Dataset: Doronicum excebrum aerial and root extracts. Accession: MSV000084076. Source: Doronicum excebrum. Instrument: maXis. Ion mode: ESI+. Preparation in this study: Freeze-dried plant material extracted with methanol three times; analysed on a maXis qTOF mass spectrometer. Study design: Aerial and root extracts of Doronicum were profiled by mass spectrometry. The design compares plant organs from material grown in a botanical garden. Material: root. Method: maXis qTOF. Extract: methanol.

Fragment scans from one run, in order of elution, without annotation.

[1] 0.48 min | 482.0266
[139.9141, 100%] [381.0787, 36%] [142.0263, 11%] [141.9125, 9%] [210.0255, 7%] [134.0445, 6%] [146.0445, 5%] [104.0700, 5%] [132.1016, 4%] [163.0707, 3%]

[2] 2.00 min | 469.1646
[469.1676, 100%] [122.0801, 5%] [467.1506, 4%] [185.0421, 4%] [467.2431, 3%] [129.0545, 3%] [232.0705, 2%] [131.0484, 2%] [111.0734, 2%] [138.0540, 2%]

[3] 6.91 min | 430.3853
[311.2942, 100%] [430.3892, 82%] [226.9513, 30%] [312.2972, 18%] [158.9641, 13%] [109.1004, 5%] [313.2996, 5%] [107.9662, 4%] [95.0845, 4%] [135.0032, 3%]

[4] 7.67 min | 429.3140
[429.3189, 100%] [226.9522, 34%] [158.9638, 15%] [324.3268, 7%] [122.0811, 2%] [325.3280, 2%] [107.9650, 2%] [216.9230, 2%] [291.0439, 2%] [205.0464, 2%]

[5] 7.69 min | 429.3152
[429.3194, 100%] [226.9521, 34%] [158.9639, 19%] [324.3268, 10%] [325.3319, 3%] [107.9666, 3%] [135.0024, 3%] [291.0454, 2%] [95.0847, 2%] [425.2854, 2%]

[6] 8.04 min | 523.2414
[523.2454, 100%] [184.8888, 7%] [320.8631, 5%] [158.9638, 3%] [327.2019, 3%] [135.0026, 2%] [171.0198, 2%] [104.1064, 2%] [377.2677, 2%] [125.0000, 2%]

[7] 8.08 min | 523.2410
[523.2448, 100%] [184.8895, 19%] [320.8654, 13%] [107.9665, 10%] [132.9863, 10%] [128.9529, 8%] [226.9514, 6%] [158.9641, 6%] [327.2014, 6%] [185.8887, 6%]

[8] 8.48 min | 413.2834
[413.2872, 100%] [216.9245, 5%] [158.9632, 4%] [107.9663, 2%] [353.2632, 2%] [184.8891, 2%] [226.9521, 2%] [218.9220, 2%] [120.9867, 2%] [97.0643, 2%]

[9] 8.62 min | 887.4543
[887.4633, 100%] [383.2051, 18%] [455.2267, 16%] [226.9518, 9%] [773.3959, 6%] [158.9643, 6%] [755.3826, 4%] [641.3149, 4%] [774.3992, 3%] [527.2471, 3%]

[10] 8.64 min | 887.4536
[887.4628, 100%] [455.2260, 17%] [383.2046, 17%] [226.9522, 9%] [773.3936, 7%] [158.9643, 6%] [527.2465, 6%] [641.3174, 4%] [269.1361, 4%] [384.2092, 4%]

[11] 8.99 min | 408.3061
[250.1785, 100%] [135.0030, 66%] [236.1626, 37%] [406.3294, 27%] [266.1726, 25%] [150.0890, 22%] [339.1575, 19%] [406.2931, 18%] [221.1756, 18%] [405.1737, 15%]

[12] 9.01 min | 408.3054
[250.1784, 100%] [135.0022, 65%] [339.1596, 35%] [236.1631, 31%] [266.1721, 30%] [184.8893, 26%] [406.3282, 24%] [221.1759, 16%] [360.3235, 16%] [406.2914, 16%]
